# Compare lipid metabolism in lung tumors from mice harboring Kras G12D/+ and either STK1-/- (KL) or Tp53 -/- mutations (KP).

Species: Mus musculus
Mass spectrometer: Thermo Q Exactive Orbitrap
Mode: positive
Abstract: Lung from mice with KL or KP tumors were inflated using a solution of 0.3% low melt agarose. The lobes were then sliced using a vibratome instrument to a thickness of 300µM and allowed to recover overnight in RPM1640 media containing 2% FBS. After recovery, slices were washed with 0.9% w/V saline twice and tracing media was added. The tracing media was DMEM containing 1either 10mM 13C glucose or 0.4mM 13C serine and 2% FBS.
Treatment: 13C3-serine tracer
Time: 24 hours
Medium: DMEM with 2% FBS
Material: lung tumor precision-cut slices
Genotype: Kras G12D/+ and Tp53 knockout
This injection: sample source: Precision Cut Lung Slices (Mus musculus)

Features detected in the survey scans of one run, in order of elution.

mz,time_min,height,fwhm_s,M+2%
310.040,2.05,7.3e5,36,-
299.089,2.07,8.3e5,34,-
357.131,2.20,7.6e5,33,-
313.105,2.21,6.6e5,37,-
268.131,2.57,5.6e6,30,-
274.139,2.60,2.7e6,30,-
356.142,2.61,8.3e5,27,-
269.134,2.62,1.0e6,31,-
344.985,2.73,1.1e6,88,-
262.982,2.75,7.8e5,113,-
334.186,3.78,9.5e5,54,-
264.158,3.84,1.7e6,31,-
304.128,3.94,1.0e6,20,-
370.158,3.96,9.4e5,19,-
288.155,3.96,6.7e6,20,1
509.356,3.98,6.2e6,18,-
282.147,3.98,5.7e6,24,-
531.338,3.98,2.8e6,16,-
286.238,4.01,1.0e6,19,-
532.341,4.01,8.3e5,15,-
268.226,4.03,1.2e6,19,-
287.244,4.10,3.1e6,105,-
254.173,4.14,7.5e5,15,-
282.167,4.17,7.1e5,14,-
278.173,4.24,1.4e6,8,-
309.215,4.28,1.5e6,8,-
287.234,4.29,1.4e6,8,-
298.199,4.30,9.1e5,14,-
336.202,4.32,1.1e6,17,-
265.189,4.33,2.9e6,7,-
299.162,4.34,1.6e6,7,-
302.255,4.34,7.1e5,7,-
299.201,4.37,8.4e5,7,-
353.232,4.37,7.7e5,8,-
375.214,4.37,2.0e6,7,-
317.211,4.37,1.8e6,7,-
335.222,4.37,1.6e6,7,-
397.306,4.38,6.7e5,10,-
318.191,4.39,1.3e6,13,-
457.327,4.44,8.4e5,7,-
331.205,4.45,1.5e6,6,4
359.291,4.46,1.7e6,6,-
331.259,4.46,8.7e5,6,-
280.189,4.47,6.0e6,6,-
258.207,4.47,1.5e6,10,-
411.322,4.51,2.3e6,7,2
451.315,4.51,1.3e6,6,-
296.183,4.52,1.8e6,15,-
284.162,4.56,8.0e5,7,-
471.343,4.57,1.9e6,6,4
310.199,4.57,1.6e6,7,-
274.201,4.57,7.0e5,6,-
493.325,4.57,7.0e5,8,-
315.264,4.62,1.7e6,6,-
279.204,4.62,8.9e5,5,-
257.222,4.62,8.4e5,6,-
337.246,4.62,7.5e5,5,-
399.199,4.62,6.9e5,13,-
312.215,4.64,6.7e5,11,-
465.330,4.65,4.2e6,6,3
314.233,4.65,1.1e6,9,-
502.396,4.66,8.7e5,5,-
329.244,4.68,7.2e5,7,-
485.359,4.69,2.7e6,6,4
507.341,4.69,1.0e6,9,-
292.188,4.69,6.7e5,5,-
270.206,4.71,1.3e6,6,-
469.364,4.71,9.7e5,7,-
272.222,4.72,5.3e6,5,-
310.178,4.72,8.7e5,5,-
326.230,4.73,1.2e6,6,-
299.233,4.74,1.2e6,5,8
378.212,4.76,2.9e6,7,-
516.412,4.78,1.5e6,5,-
499.374,4.79,1.0e6,6,-
297.254,4.81,9.4e5,5,-
298.178,4.82,2.6e6,7,7
362.217,4.82,2.4e6,13,-
319.270,4.82,7.0e5,8,-
271.227,4.83,2.7e6,14,-
437.337,4.85,6.7e5,6,-
452.249,4.89,1.8e6,12,-
420.272,4.89,8.5e5,27,-
341.232,4.89,7.6e5,6,-
343.259,4.90,1.8e6,6,-
286.201,4.90,1.7e6,6,-
308.183,4.90,9.2e5,5,-
398.290,4.90,8.2e5,28,-
365.241,4.90,6.6e5,5,-
463.314,4.91,1.2e6,5,-
441.332,4.91,1.2e6,8,-
530.428,4.92,2.3e6,5,-
509.335,4.92,9.5e5,5,-
372.274,4.92,6.9e5,8,-
250.178,4.94,4.6e6,8,-
673.384,4.94,1.2e6,8,26
295.227,4.95,1.1e6,15,-
266.152,4.95,1.0e6,8,8
516.209,4.96,3.9e6,8,8
343.188,4.98,7.4e6,6,-
365.170,4.98,1.0e6,5,-
451.353,4.99,8.9e5,6,-
704.518,4.99,7.2e5,6,-
266.173,5.00,1.5e6,5,-
449.149,5.01,1.6e6,5,-
353.280,5.01,9.9e5,5,-
316.248,5.01,7.3e5,5,-
311.269,5.02,4.3e6,5,-
466.176,5.02,1.1e6,5,-
333.251,5.02,9.4e5,5,-
296.220,5.04,6.8e5,7,-
452.385,5.05,7.9e5,5,-
455.348,5.05,2.6e6,8,-
477.330,5.06,2.3e6,5,4
387.180,5.06,1.5e6,5,-
380.279,5.06,1.2e6,28,-
467.384,5.07,1.8e6,5,-
383.168,5.07,1.4e6,5,-
386.290,5.08,1.7e6,6,-
327.264,5.08,1.1e6,5,-
408.272,5.08,7.3e5,6,-
281.172,5.08,6.6e5,5,-
507.377,5.09,1.0e6,6,-
718.534,5.09,7.6e5,6,-
696.552,5.09,7.0e5,5,-
512.406,5.12,1.1e6,5,-
411.358,5.12,1.1e6,5,-
586.416,5.13,6.7e5,14,-
310.235,5.14,3.3e6,6,-
360.274,5.16,7.1e5,6,-
467.294,5.18,2.9e6,7,5
364.285,5.19,1.6e6,53,-
469.364,5.20,3.5e6,5,4
659.405,5.20,1.6e6,6,40
404.277,5.20,1.1e6,19,-
382.295,5.21,4.2e6,18,2
491.346,5.21,2.9e6,5,4
481.400,5.21,2.0e6,5,-
384.333,5.21,1.9e6,5,-
367.295,5.21,7.7e5,5,-
347.267,5.22,3.5e6,5,-
327.008,5.22,1.8e6,20,103
263.201,5.22,1.3e6,6,-
423.358,5.22,1.2e6,13,-
521.393,5.22,9.0e5,5,-
313.237,5.23,1.8e6,6,-
269.175,5.23,8.4e5,6,-
371.183,5.24,6.6e5,5,-
674.505,5.25,6.6e5,10,-
422.288,5.26,4.8e6,8,2
258.206,5.26,4.3e6,5,-
280.188,5.26,2.5e6,5,-
459.354,5.26,9.3e5,8,-
465.366,5.27,1.1e6,5,-
425.374,5.28,2.0e6,5,4
256.227,5.29,2.4e6,8,-
425.337,5.33,9.9e5,7,-
644.458,5.33,6.8e5,10,-
395.327,5.35,8.9e5,6,-
424.303,5.37,8.5e5,35,-
437.374,5.39,2.1e6,9,4
509.393,5.39,9.0e5,7,-
337.105,5.39,6.9e5,6,-
399.322,5.40,7.0e5,5,-
626.187,5.40,2.6e6,5,6
631.142,5.40,1.6e6,5,8
609.161,5.40,8.0e5,5,-
340.285,5.40,7.8e5,29,-
414.321,5.41,9.7e5,6,-
315.195,5.41,6.6e5,5,-
406.293,5.42,2.9e6,31,-
339.301,5.42,6.6e5,5,-
285.242,5.43,1.1e6,22,-
676.524,5.43,9.3e5,5,8
496.411,5.43,8.3e5,5,-
443.359,5.43,7.4e5,23,-
439.353,5.44,2.7e6,6,3
433.331,5.47,2.3e6,5,4
397.343,5.47,8.1e5,5,-
702.500,5.47,6.7e5,8,-
257.222,5.49,1.2e6,5,-
464.337,5.53,1.0e6,5,-
297.242,5.54,1.5e6,15,-
325.201,5.55,7.1e5,5,-
409.342,5.56,3.7e6,6,3
453.369,5.56,3.6e6,6,4
431.324,5.56,1.4e6,6,-
690.539,5.56,1.0e6,5,9
344.280,5.59,3.4e6,4,-
734.526,5.59,8.1e5,6,-
413.337,5.60,2.0e6,5,-
435.319,5.60,7.4e5,4,15
319.224,5.60,1.5e6,4,-
690.500,5.61,1.2e6,6,7
387.193,5.62,3.3e6,5,-
381.251,5.62,1.3e6,4,-
402.344,5.63,8.4e5,8,-
646.473,5.65,1.4e6,6,10
279.232,5.66,7.0e6,8,2
289.180,5.66,1.1e6,12,-
353.316,5.66,7.5e5,5,-
357.311,5.66,7.3e5,8,-
441.368,5.66,6.9e5,11,-
311.126,5.67,2.1e6,7,4
685.583,5.67,1.5e6,4,10
602.447,5.67,1.9e6,5,6
411.358,5.68,1.6e6,5,-
332.279,5.68,1.3e6,6,-
594.161,5.69,6.5e6,5,6
270.315,5.69,3.8e6,7,-
558.421,5.72,2.0e6,6,5
309.206,5.72,7.0e5,6,-
271.274,5.73,2.5e6,9,-
253.216,5.73,2.0e6,9,-
404.277,5.73,8.3e5,6,-
371.327,5.73,7.0e5,8,-
293.209,5.74,2.3e6,6,8
288.253,5.74,8.7e5,7,-
388.306,5.74,2.7e6,6,-
294.206,5.74,1.0e6,5,-
327.232,5.74,7.2e5,6,-
514.395,5.75,2.1e6,6,-
440.277,5.76,8.0e5,5,-
445.340,5.78,4.1e6,5,4
482.406,5.78,1.9e6,5,-
299.162,5.79,8.0e5,5,-
470.369,5.80,2.2e6,6,4
343.225,5.80,9.6e5,4,-
303.232,5.81,3.1e6,6,-
427.353,5.81,5.2e6,5,3
449.335,5.81,1.7e6,5,8
327.078,5.81,1.7e6,5,-
486.401,5.81,8.3e5,5,-
434.311,5.83,6.8e5,6,-
426.342,5.85,1.9e6,6,5
253.214,5.85,1.9e6,5,-
328.215,5.85,1.6e6,5,-
279.195,5.85,1.3e6,10,-
355.152,5.86,2.2e6,5,-
333.279,5.86,6.9e5,26,-
323.267,5.87,1.8e6,6,-
528.411,5.88,8.4e5,8,-
392.313,5.88,2.7e6,9,-
334.310,5.88,2.0e6,10,-
748.542,5.88,1.5e6,5,-
429.380,5.88,7.7e5,10,-
321.240,5.89,8.6e5,28,-
256.144,5.89,7.7e5,4,-
291.195,5.90,4.6e6,5,-
370.295,5.90,2.4e6,7,-
445.375,5.90,1.1e6,25,-
331.188,5.90,1.1e6,5,-
644.494,5.90,1.0e6,5,-
258.206,5.90,6.9e5,5,-
600.468,5.91,2.2e6,5,6
382.316,5.91,1.3e6,6,-
680.425,5.91,8.6e5,5,-
304.300,5.92,8.1e6,9,2
425.373,5.92,1.7e6,4,-
355.284,5.92,1.6e6,9,-
484.384,5.92,1.0e6,7,-
394.295,5.92,6.9e5,7,-
556.442,5.93,4.2e6,4,5
377.197,5.93,3.6e6,5,5
388.342,5.93,3.4e6,9,-
297.240,5.93,2.1e6,4,-
410.324,5.93,1.9e6,14,-
372.241,5.93,1.8e6,5,5
399.179,5.93,1.6e6,6,-
341.305,5.93,1.4e6,25,-
636.399,5.93,1.3e6,4,-
354.300,5.93,1.0e6,6,-
355.215,5.94,6.9e6,5,4
292.285,5.94,4.2e6,5,-
704.515,5.94,2.5e6,5,9
512.416,5.94,6.5e6,5,4
592.372,5.94,1.6e6,5,-
517.371,5.94,7.3e5,4,-
421.223,5.95,5.3e6,5,4
548.346,5.95,3.0e6,5,4
399.241,5.95,1.6e6,5,-
473.345,5.95,1.5e6,5,-
407.337,5.95,1.5e6,5,-
321.263,5.95,1.3e6,6,-
341.266,5.95,1.2e6,5,-
338.290,5.95,7.4e5,6,-
363.310,5.96,6.6e6,5,2
660.489,5.96,3.0e6,6,7
465.249,5.96,2.9e6,5,-
429.319,5.96,2.4e6,5,-
443.205,5.96,1.1e6,5,-
385.292,5.96,1.1e6,5,-
443.267,5.97,7.9e5,5,-
406.293,5.98,3.5e6,28,-
348.290,5.98,3.5e6,7,-
388.282,5.98,3.0e6,5,-
349.274,5.98,1.4e6,7,-
440.358,5.98,1.1e6,8,-
443.359,5.98,1.0e6,28,-
425.349,5.98,7.6e5,5,-
384.311,5.99,5.1e6,18,-
324.290,6.00,1.0e6,17,-
616.463,6.01,3.7e6,5,6
311.258,6.01,7.4e5,21,-
365.136,6.01,7.3e5,6,-
459.356,6.01,7.1e6,5,4
496.422,6.01,2.6e6,6,-
299.258,6.01,1.6e6,30,-
343.154,6.01,9.2e5,6,-
396.332,6.02,8.5e5,7,-
489.298,6.02,8.0e5,5,-
277.237,6.03,1.9e6,6,-
269.248,6.03,1.7e6,5,-
274.274,6.04,4.0e6,7,-
288.253,6.05,1.7e6,6,-
335.165,6.05,1.4e6,6,-
357.147,6.05,1.2e6,7,-
572.437,6.06,4.2e6,5,5
414.321,6.06,1.4e6,7,-
466.293,6.06,1.1e6,6,-
490.293,6.06,1.0e6,5,-
441.369,6.07,6.3e6,5,4
463.351,6.07,2.0e6,5,7
342.300,6.07,1.2e6,24,-
500.417,6.07,8.2e5,6,-
413.230,6.08,1.4e6,5,-
408.308,6.09,6.0e6,23,3
528.411,6.10,4.3e6,5,5
335.279,6.10,6.6e5,7,-
307.263,6.11,8.0e5,7,-
396.311,6.12,2.5e6,5,-
304.290,6.14,1.3e6,6,-
546.309,6.15,3.5e6,5,6
361.274,6.15,2.3e6,5,-
564.319,6.15,1.4e6,5,-
586.301,6.15,1.1e6,5,-
492.309,6.15,8.2e5,5,-
390.298,6.15,4.7e6,14,2
484.384,6.15,4.3e6,6,5
427.364,6.15,1.8e6,11,-
351.289,6.15,9.9e5,14,-
489.298,6.17,4.7e6,6,3
511.280,6.17,9.0e5,5,-
291.253,6.18,8.3e5,8,-
354.300,6.18,7.7e5,6,-
355.224,6.19,2.6e6,5,-
417.336,6.22,4.4e6,5,4
440.358,6.22,4.0e6,5,3
289.154,6.22,2.0e6,6,-
421.232,6.22,3.8e6,5,-
299.162,6.22,1.8e6,5,-
404.277,6.22,1.2e6,7,-
533.337,6.22,9.1e5,4,-
361.222,6.23,5.3e6,5,-
382.295,6.23,4.6e6,13,3
337.274,6.23,2.6e6,6,-
335.125,6.23,9.6e5,5,-
313.143,6.24,2.0e6,6,-
259.154,6.24,1.3e6,5,-
383.204,6.24,1.2e6,6,-
579.293,6.25,2.6e6,5,6
498.285,6.25,1.3e6,5,-
667.285,6.25,9.1e5,6,-
619.285,6.25,8.2e5,5,-
603.293,6.26,5.4e6,5,5
458.292,6.26,3.0e6,5,-
621.303,6.26,2.6e6,5,7
627.293,6.26,2.3e6,5,8
476.303,6.26,2.1e6,5,-
422.288,6.26,1.9e6,20,-
643.285,6.26,1.6e6,6,-
304.289,6.26,1.5e6,5,-
385.274,6.26,1.4e6,6,-
597.303,6.26,1.4e6,5,-
440.282,6.26,1.2e6,5,-
645.303,6.26,1.2e6,5,-
396.332,6.28,2.9e6,6,-
492.308,6.28,2.8e6,5,3
546.283,6.28,2.4e6,6,9
718.531,6.28,1.4e6,5,9
570.283,6.28,1.0e6,6,-
339.158,6.28,7.2e5,5,-
522.283,6.28,6.8e5,6,-
440.337,6.29,1.1e6,7,-
379.305,6.29,8.1e5,5,-
330.264,6.29,6.6e5,6,-
451.389,6.29,6.5e5,7,-
399.394,6.29,7.1e5,4,-
279.159,6.30,5.8e6,6,-
301.141,6.30,4.1e6,5,-
490.291,6.30,1.7e6,5,-
371.335,6.30,1.3e6,4,-
281.247,6.30,1.1e6,16,-
332.279,6.30,9.1e5,5,-
273.185,6.31,3.8e6,6,-
305.247,6.31,1.0e6,6,-
674.505,6.32,2.4e6,5,7
339.289,6.32,1.7e6,6,-
455.384,6.35,7.7e5,5,-
335.279,6.35,2.0e6,5,-
